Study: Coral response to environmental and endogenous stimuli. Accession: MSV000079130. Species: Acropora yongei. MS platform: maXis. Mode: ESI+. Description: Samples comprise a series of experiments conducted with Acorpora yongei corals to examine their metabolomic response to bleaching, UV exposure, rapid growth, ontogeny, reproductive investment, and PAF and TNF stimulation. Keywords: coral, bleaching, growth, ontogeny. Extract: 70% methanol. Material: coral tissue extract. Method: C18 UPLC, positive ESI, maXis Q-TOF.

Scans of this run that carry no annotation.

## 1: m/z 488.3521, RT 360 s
104.108:100 105.108:11 111.086:16 132.101:20 140.141:14 145.101:12 157.046:13 158.040:15 167.031:12 171.081:10 184.073:12 197.102:12 220.939:12 221.146:12 233.170:11 237.113:12 249.077:11 254.137:13 263.120:15 275.121:12 309.909:13 311.259:12 343.192:12 347.156:10 389.208:12 389.234:11 403.319:13 417.185:13.

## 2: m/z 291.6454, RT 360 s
104.087:31 112.992:34 125.001:86 127.038:37 158.040:28 162.944:29 166.062:48 175.148:31 177.019:33 177.062:32 180.963:32 181.957:27 183.005:33 183.049:29 184.075:100 202.903:40 210.969:30 211.100:31 229.066:29 235.131:30 240.098:100 241.107:29 242.996:37 250.940:30 251.094:32 253.106:32 265.109:28 268.083:40.

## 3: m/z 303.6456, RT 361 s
104.107:31 105.068:16 112.992:19 124.999:26 134.990:17 136.930:16 137.112:16 149.040:17 158.949:17 165.046:16 166.062:35 171.041:17 172.045:17 179.043:18 180.956:22 181.026:54 181.056:19 184.073:100 192.961:27 210.964:27 212.236:41 223.166:16 240.096:69 241.107:20 243.098:16 258.067:16 267.122:17 287.146:15.

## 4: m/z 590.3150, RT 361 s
104.105:26 107.083:9 121.101:9 131.088:10 145.107:11 146.981:100 167.139:11 175.150:18 191.146:12 211.150:10 240.104:9 265.194:10 331.260:13 348.250:19 375.295:10 385.275:32 386.279:14 405.298:36 406.303:17 407.257:65 408.259:30 445.868:10 459.821:12 487.215:12 531.243:95 532.253:27 533.240:12 590.317:37.

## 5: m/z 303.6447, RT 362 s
91.053:44 95.089:33 104.108:27 123.075:26 125.001:23 149.062:28 161.072:27 165.036:27 167.047:23 179.043:27 184.073:52 186.137:25 189.133:28 193.194:26 208.069:26 209.116:24 211.204:46 212.239:100 213.243:50 226.089:26 228.982:30 240.106:29 260.127:27 263.098:29 266.145:30 272.073:28 277.109:26 285.232:37.

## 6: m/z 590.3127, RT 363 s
117.072:22 146.983:57 153.078:16 159.123:19 161.095:16 184.073:100 185.076:21 193.122:19 204.047:17 223.125:16 231.133:17 240.101:19 263.198:17 295.140:20 307.112:17 311.087:17 391.174:18 405.301:38 407.267:22 407.306:17 415.967:20 423.313:16 487.280:19 503.831:16 511.233:17 531.243:35 532.252:19 571.356:23.

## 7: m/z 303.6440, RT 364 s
91.055:18 104.106:78 112.991:57 123.115:26 133.114:14 135.120:13 136.934:22 157.106:21 158.039:15 162.949:57 163.142:14 166.061:19 167.016:16 180.957:25 184.075:100 185.074:26 185.955:13 192.957:33 198.966:21 204.986:14 210.966:37 219.071:15 229.083:15 240.103:23 243.096:14 270.166:13 283.101:14 295.157:14.

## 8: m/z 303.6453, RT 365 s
104.108:32 112.990:19 119.085:12 124.999:18 135.115:18 136.929:16 139.028:11 152.968:11 159.005:11 162.946:23 166.867:10 175.093:10 180.959:15 184.075:100 185.083:14 192.953:18 210.970:15 216.976:18 226.015:13 228.978:14 229.985:11 240.100:26 243.260:11 246.059:12 254.996:21 265.109:12 287.103:13 296.061:11.

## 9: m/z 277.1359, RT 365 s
96.013:16 99.993:15 105.071:15 107.965:16 110.015:18 112.989:21 118.035:15 119.022:23 131.000:29 132.004:25 133.098:15 136.077:20 137.061:17 143.002:26 147.033:17 151.108:16 156.036:100 157.064:16 158.999:30 165.041:17 166.091:19 177.010:15 183.058:18 191.062:19 201.000:15 212.947:20 217.020:16 227.024:16.

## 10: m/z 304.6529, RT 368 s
104.106:43 105.066:23 109.098:23 112.018:24 112.989:24 119.085:23 125.000:39 127.003:23 142.061:22 161.059:25 162.946:35 167.041:24 167.070:24 168.041:23 173.138:22 181.028:31 184.072:85 211.963:22 212.240:22 216.841:23 223.030:25 232.144:23 240.100:100 244.920:24 258.051:37 264.061:36 265.143:22 266.106:23.

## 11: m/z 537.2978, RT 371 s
102.089:7 104.108:11 121.102:7 123.084:8 145.101:18 148.109:9 151.110:7 185.117:6 209.038:7 249.181:8 251.195:8 255.084:7 277.092:9 292.023:9 292.970:9 329.123:8 333.205:7 335.184:9 341.138:7 347.178:8 369.208:8 380.320:9 385.164:7 436.289:7 462.331:9 475.335:10 488.155:7 537.303:100.

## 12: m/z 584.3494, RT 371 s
132.106:14 149.130:19 225.133:13 236.057:12 289.133:15 300.681:21 302.883:15 309.223:16 323.075:12 336.227:13 353.185:13 357.153:15 363.248:14 369.197:20 370.208:15 384.009:13 398.864:15 402.142:13 445.238:14 467.316:15 481.259:25 505.203:12 525.283:100 526.284:41 526.496:18 527.291:17 546.380:15 582.383:13.

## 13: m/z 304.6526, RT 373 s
104.107:45 105.074:26 112.989:23 117.067:34 119.013:26 121.101:36 123.044:26 135.115:22 136.934:24 139.024:23 148.123:22 158.038:22 159.112:24 166.066:26 167.045:24 176.960:31 180.962:38 184.073:100 192.959:38 198.087:23 198.979:22 209.153:26 210.964:24 214.993:32 228.174:22 228.833:24 240.103:41 259.111:28.

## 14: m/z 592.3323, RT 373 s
104.107:70 140.141:13 184.072:12 233.116:12 233.155:12 240.919:13 242.283:12 332.022:13 341.076:12 356.830:11 369.202:21 385.160:11 387.291:29 405.297:12 409.271:22 426.875:13 483.090:14 485.271:16 489.229:14 498.916:13 507.252:25 525.187:11 531.247:13 533.262:100 533.777:12 534.264:20 554.270:13 592.339:16.

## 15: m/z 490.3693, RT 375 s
104.107:55 132.101:55 135.080:14 158.972:15 184.073:18 219.212:14 224.909:14 233.070:16 265.094:19 273.144:13 279.127:20 283.074:19 283.258:17 293.965:21 307.151:35 311.164:16 319.184:14 353.274:18 360.048:15 373.236:16 396.835:14 397.232:16 399.011:21 429.251:20 432.274:18 437.270:16 488.234:14 490.371:100.

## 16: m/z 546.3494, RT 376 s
104.107:37 145.099:9 146.982:8 155.005:9 161.135:9 166.060:9 167.946:9 173.023:9 181.089:7 184.074:100 186.080:18 206.983:8 210.087:10 217.081:9 221.120:10 247.243:9 249.036:9 258.131:8 261.033:8 281.099:8 320.216:8 340.286:8 363.285:11 410.219:8 449.148:8 458.294:8 487.267:10 528.342:13.

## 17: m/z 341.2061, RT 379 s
93.070:52 107.073:56 117.065:95 133.101:52 134.095:100 135.113:54 138.134:48 139.006:58 146.069:59 146.097:49 147.105:50 159.118:54 174.134:54 175.042:62 175.133:81 177.094:54 183.113:49 198.121:51 201.025:52 201.154:52 215.177:57 240.184:52 251.906:62 255.123:68 265.192:52 295.191:59 310.905:49 318.062:57.

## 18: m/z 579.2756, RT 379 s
113.058:7 115.037:6 123.077:6 212.975:6 213.126:5 213.987:8 230.995:16 247.189:5 249.007:20 253.028:6 277.168:5 277.218:7 323.039:6 341.050:16 353.267:100 354.272:21 355.273:10 357.170:9 361.064:6 395.270:6 406.110:6 409.152:6 428.735:5 445.297:6 468.758:5 484.793:5 497.193:6 577.330:5.

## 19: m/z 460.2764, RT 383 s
96.019:4 111.080:4 118.110:4 120.965:16 145.996:7 149.096:4 173.057:4 176.994:39 186.985:4 195.004:5 210.962:5 220.027:4 254.017:4 298.868:4 325.139:4 334.893:4 337.269:11 338.270:6 364.985:4 366.881:4 371.228:4 375.281:6 399.226:4 417.123:4 417.237:100 418.241:10 419.238:9 447.193:4.

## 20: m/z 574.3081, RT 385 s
95.084:3 105.067:2 107.087:3 119.085:2 121.098:2 123.119:2 125.001:4 133.101:4 135.119:3 147.119:3 155.012:3 173.022:4 184.074:100 185.077:13 185.133:2 186.080:4 203.181:3 297.261:3 313.274:3 389.304:50 389.359:2 390.309:20 391.308:5 402.298:4 572.361:4.

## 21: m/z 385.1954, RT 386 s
109.099:16 120.042:20 123.040:15 125.092:17 159.040:16 161.092:17 163.020:16 179.043:15 183.121:17 189.064:16 202.048:17 222.890:18 236.091:15 266.852:19 269.140:15 271.125:17 272.135:18 277.884:18 287.119:15 296.365:18 299.128:100 300.134:49 301.138:18 311.094:19 319.220:16 346.133:15 347.148:17 356.157:17.

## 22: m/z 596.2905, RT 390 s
104.110:11 146.987:10 176.996:19 181.156:12 207.997:33 237.104:12 267.159:10 282.036:13 289.218:10 307.221:13 325.118:10 331.105:12 332.211:11 350.140:11 371.247:11 390.315:13 404.320:10 411.294:10 430.724:11 431.315:10 452.791:11 484.014:13 491.254:15 492.319:11 505.204:10 509.265:100 510.265:27 596.291:25.

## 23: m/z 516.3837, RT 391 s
104.106:34 104.124:19 105.111:27 122.061:18 123.060:17 124.124:18 132.102:25 149.062:18 174.027:17 177.131:20 184.071:18 225.068:20 235.178:17 241.197:18 245.232:27 255.055:22 274.917:22 309.212:21 346.967:19 367.205:20 383.183:20 385.367:27 408.995:23 419.270:19 449.140:18 455.212:18 472.355:26 516.389:100.

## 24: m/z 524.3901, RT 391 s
104.110:13 106.062:23 123.079:13 133.098:13 137.056:14 139.076:14 147.120:17 164.079:13 184.074:13 218.141:12 231.054:14 235.135:13 236.152:100 237.071:13 237.150:14 243.000:14 253.104:13 281.125:15 335.170:13 355.403:14 367.369:17 412.803:21 428.241:16 428.316:15 463.187:19 474.043:15 506.395:22 524.394:24.

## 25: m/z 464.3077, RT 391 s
121.099:18 123.044:14 123.077:15 123.113:16 137.135:17 155.012:26 173.034:16 178.062:15 209.081:17 283.084:15 292.301:100 305.166:16 310.197:17 310.310:25 312.328:16 317.147:18 335.174:18 336.735:15 338.988:16 345.383:19 348.218:14 377.153:14 385.195:15 392.096:18 405.297:15 459.933:19 461.317:18 464.308:15.

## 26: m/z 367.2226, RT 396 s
103.050:54 105.066:64 107.087:45 119.085:100 131.081:61 137.098:42 139.006:43 141.052:44 143.090:49 144.084:47 146.094:88 155.084:54 157.105:52 163.073:43 170.013:51 171.889:49 175.134:43 189.149:54 198.960:58 213.042:45 214.162:49 235.058:49 241.188:44 242.212:49 309.226:47 310.971:50 356.090:47 359.248:52.

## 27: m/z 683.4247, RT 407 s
102.019:66 107.971:54 184.074:100 259.140:54 261.191:52 319.199:58 320.242:53 341.216:49 342.213:47 343.119:73 361.182:51 363.184:77 365.202:92 366.227:58 367.995:47 379.150:52 391.242:53 416.309:55 449.347:67 469.807:75 513.441:59 514.389:58 516.150:66 577.294:60 592.745:51 599.163:49 641.064:52 669.442:49.

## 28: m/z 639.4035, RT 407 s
104.108:9 109.101:9 161.097:14 176.972:8 184.072:15 207.101:9 222.098:11 223.152:8 255.122:8 265.194:9 289.106:11 291.228:10 301.146:8 317.133:8 325.173:9 326.181:12 335.170:7 336.118:8 341.212:8 375.211:9 413.232:8 446.087:9 461.211:8 511.099:8 526.127:8 586.222:8 588.736:9 639.409:100.

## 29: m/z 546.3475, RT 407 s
104.107:28 105.111:5 146.981:10 147.086:6 153.089:5 163.091:6 184.078:7 212.047:7 266.203:7 270.310:5 292.235:6 341.304:13 352.248:7 363.064:7 363.284:7 364.289:7 382.914:5 407.825:5 413.475:6 417.211:5 443.253:5 448.386:5 479.092:6 487.282:100 487.352:5 488.284:40 489.282:6 546.349:12.

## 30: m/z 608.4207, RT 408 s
104.108:36 183.106:13 184.074:100 185.081:12 186.080:8 199.151:9 277.099:9 279.190:11 297.130:9 325.147:11 326.185:9 331.214:9 332.240:7 339.157:8 357.158:9 403.872:8 404.236:8 405.417:8 413.249:8 419.295:8 477.251:8 478.256:8 496.120:7 503.229:8 519.212:8 536.195:8 552.384:8 606.434:11.

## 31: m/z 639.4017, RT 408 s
93.070:17 137.065:14 175.079:14 179.155:19 181.153:12 184.079:29 226.956:13 270.978:12 291.120:17 295.185:12 301.144:13 311.102:13 318.997:14 325.129:14 325.226:13 329.204:14 335.152:12 346.197:13 367.213:13 370.872:14 389.222:13 397.241:14 427.328:12 489.243:13 506.225:16 521.354:14 551.267:13 639.409:100.

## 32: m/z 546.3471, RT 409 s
104.107:43 105.109:10 146.981:14 151.152:9 164.995:9 177.110:8 184.077:11 189.990:9 243.947:8 306.220:9 306.865:9 324.952:10 336.191:8 338.940:9 341.307:43 342.308:9 347.193:9 364.886:9 371.174:11 407.286:11 411.930:9 460.347:9 461.265:15 475.361:8 487.219:9 487.279:100 488.288:42 489.321:10.

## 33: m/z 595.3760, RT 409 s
125.099:10 158.962:7 178.030:9 193.083:10 207.140:9 210.003:9 216.071:8 220.934:7 223.089:8 223.137:12 253.098:8 280.165:8 291.157:7 309.191:7 319.188:7 347.260:8 358.882:9 365.194:9 366.214:7 390.234:7 412.282:10 440.155:9 457.129:7 509.296:8 510.280:9 514.262:8 533.299:8 595.379:100.

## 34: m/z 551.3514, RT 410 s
115.074:11 184.072:47 185.073:12 185.078:11 187.148:11 191.103:11 222.130:13 241.139:11 274.112:13 277.218:12 292.197:11 303.212:12 321.246:11 325.204:12 327.094:11 333.205:11 336.121:14 369.883:13 389.256:12 412.848:14 462.091:12 462.763:15 491.326:11 497.934:11 533.401:13 549.254:11 549.380:20 551.356:100.

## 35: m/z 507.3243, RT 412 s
104.110:9 109.099:8 127.146:12 184.076:8 185.117:11 200.963:10 207.138:9 230.115:10 259.114:8 264.036:8 284.157:8 297.086:11 303.126:8 360.800:13 375.248:8 380.228:11 388.288:8 419.054:11 421.232:13 421.281:9 425.195:10 441.141:11 446.284:12 492.276:11 505.173:10 505.251:9 505.316:10 507.324:100.

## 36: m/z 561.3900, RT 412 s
98.984:21 121.103:32 123.044:20 165.057:31 177.089:20 177.128:30 195.003:100 220.104:35 223.096:23 269.114:22 291.218:21 301.113:28 365.324:28 366.306:32 373.221:31 390.314:26 405.497:31 419.246:24 423.281:24 428.093:36 430.134:28 449.279:31 475.080:23 477.403:25 499.246:25 499.361:28 559.295:24 559.347:34.

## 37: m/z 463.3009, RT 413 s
98.984:12 107.968:13 123.082:11 123.119:13 124.024:14 136.930:13 137.060:14 139.036:12 142.063:12 156.070:13 247.068:12 255.163:14 263.906:13 294.317:100 301.139:13 302.893:12 312.328:13 335.228:11 335.811:15 379.234:13 392.285:13 393.105:12 412.491:12 445.179:14 447.340:14 461.270:13 461.329:13 463.302:91.

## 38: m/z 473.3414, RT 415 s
109.101:9 125.086:9 139.925:12 158.995:10 223.066:9 229.149:10 235.040:9 237.079:9 238.940:9 239.051:13 264.103:9 267.158:10 291.208:10 306.178:10 307.119:9 329.105:11 344.942:11 355.253:12 366.176:12 373.055:9 388.224:15 413.357:10 427.245:9 429.308:10 430.352:10 434.856:10 445.322:11 473.341:100.

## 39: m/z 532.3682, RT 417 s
98.050:8 104.107:28 134.106:8 146.975:8 171.094:8 175.108:7 175.145:10 176.985:9 249.096:7 280.209:8 292.684:10 293.137:8 321.218:8 327.228:7 339.655:9 341.187:10 342.264:8 362.738:7 423.809:9 433.202:7 446.268:7 463.264:8 473.296:100 474.298:43 475.306:13 514.253:7 514.307:7 532.375:13.

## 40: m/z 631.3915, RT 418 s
124.077:13 163.111:12 184.076:10 217.084:8 220.936:10 223.104:12 225.094:12 225.163:9 240.132:10 287.913:15 312.327:9 325.089:9 327.192:100 328.138:11 328.198:20 329.197:11 370.197:9 403.284:9 405.284:9 416.214:13 473.103:10 501.573:11 504.276:11 526.263:9 551.789:11 569.317:9 575.387:10 629.347:9.

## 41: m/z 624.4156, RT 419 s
160.935:11 184.074:100 186.088:8 222.090:7 224.110:6 238.087:10 238.181:6 262.143:10 264.954:7 269.130:7 270.257:7 282.967:6 319.259:8 332.947:7 351.168:7 355.223:8 391.281:6 393.220:7 399.261:7 409.881:7 495.003:7 503.331:7 539.230:7 541.316:7 562.310:7 621.428:7 622.034:8 624.407:7.

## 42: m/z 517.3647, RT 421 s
105.115:8 137.133:11 139.074:13 155.072:7 167.073:10 175.074:7 177.120:9 177.921:14 233.110:8 263.141:8 266.902:11 284.244:8 293.059:11 319.875:7 321.047:10 321.836:8 345.238:13 355.156:11 362.875:7 379.316:8 387.210:8 389.206:9 396.126:7 417.332:7 455.234:7 478.225:9 499.348:7 517.368:100.

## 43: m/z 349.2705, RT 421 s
91.057:6 99.079:5 107.086:6 109.062:4 110.103:5 121.102:8 123.081:31 124.083:7 131.086:5 136.928:4 137.097:7 137.135:4 147.079:6 148.123:5 149.091:4 159.117:5 163.153:4 167.145:5 171.120:5 173.096:5 177.128:5 179.145:100 180.150:17 245.192:5 257.199:5 262.163:5 293.209:12 349.273:16.

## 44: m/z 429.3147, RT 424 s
159.115:11 163.152:8 174.072:8 177.099:7 194.005:9 203.173:9 225.172:11 234.897:10 235.196:9 251.126:10 255.122:7 281.049:8 284.308:13 285.275:9 293.218:7 311.309:8 336.180:11 343.189:12 369.218:8 373.244:9 387.139:7 409.071:10 410.441:7 411.232:9 412.387:10 413.272:8 427.338:11 429.319:100.

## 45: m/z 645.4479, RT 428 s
104.106:100 132.105:34 133.103:12 135.115:13 178.108:34 179.107:14 199.111:14 200.132:14 223.113:21 226.896:15 297.240:19 309.139:15 311.256:18 355.225:13 373.225:12 385.172:13 399.210:12 451.809:13 486.328:12 501.837:13 572.789:13 586.275:15 596.360:12 639.658:12 641.134:12 642.440:13 643.903:12 645.452:67.

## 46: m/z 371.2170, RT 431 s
123.084:7 130.026:8 130.046:8 133.102:9 135.080:10 143.078:9 145.109:9 147.086:7 161.117:8 164.081:8 167.085:7 168.093:7 177.131:8 184.117:8 194.116:7 196.901:8 221.138:7 231.911:7 243.176:9 245.115:100 246.117:15 254.867:8 259.048:7 277.095:7 303.025:7 315.157:7 324.318:7 331.246:7.

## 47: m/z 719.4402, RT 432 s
118.036:4 121.027:8 164.083:12 165.054:4 172.092:4 181.083:4 184.075:8 185.078:4 193.086:4 214.136:4 219.100:7 233.109:4 244.115:7 245.115:100 246.117:24 247.123:7 259.056:9 354.199:7 369.203:8 369.243:8 371.183:41 371.215:66 372.185:18 372.212:16 372.698:5 373.313:4 568.790:5 679.281:4.

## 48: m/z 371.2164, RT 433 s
95.044:12 98.925:15 105.027:11 105.068:16 119.089:38 123.084:13 130.046:14 132.094:10 133.092:13 139.050:12 143.052:16 147.110:14 157.100:14 163.038:10 169.103:12 171.083:10 174.132:14 180.083:17 183.121:12 218.918:11 227.105:17 240.181:13 245.115:100 259.056:11 260.936:11 282.318:11 302.138:13 330.241:11.

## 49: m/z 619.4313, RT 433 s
121.102:15 184.072:28 193.078:13 225.079:21 247.199:15 250.171:22 262.915:14 267.122:15 269.130:12 271.105:16 277.135:12 311.881:15 313.207:13 353.215:13 391.202:13 392.900:12 393.180:20 403.315:16 405.292:17 415.245:16 447.134:13 465.790:15 470.194:15 474.311:15 488.907:15 506.904:14 517.149:15 619.438:100.

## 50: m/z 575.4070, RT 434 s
125.980:7 177.109:6 184.074:7 191.108:8 252.145:6 277.105:10 277.142:9 298.947:7 304.040:7 332.192:9 334.907:7 346.237:5 353.205:12 383.209:6 389.297:7 393.342:6 393.851:6 415.252:7 416.299:6 417.299:6 466.468:7 474.333:7 489.294:6 507.209:7 519.786:7 535.332:8 573.399:8 575.411:100.

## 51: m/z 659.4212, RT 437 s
137.102:2 329.210:19 330.219:3 333.208:2 351.187:3 352.329:2 353.210:100 354.214:23 355.215:6.
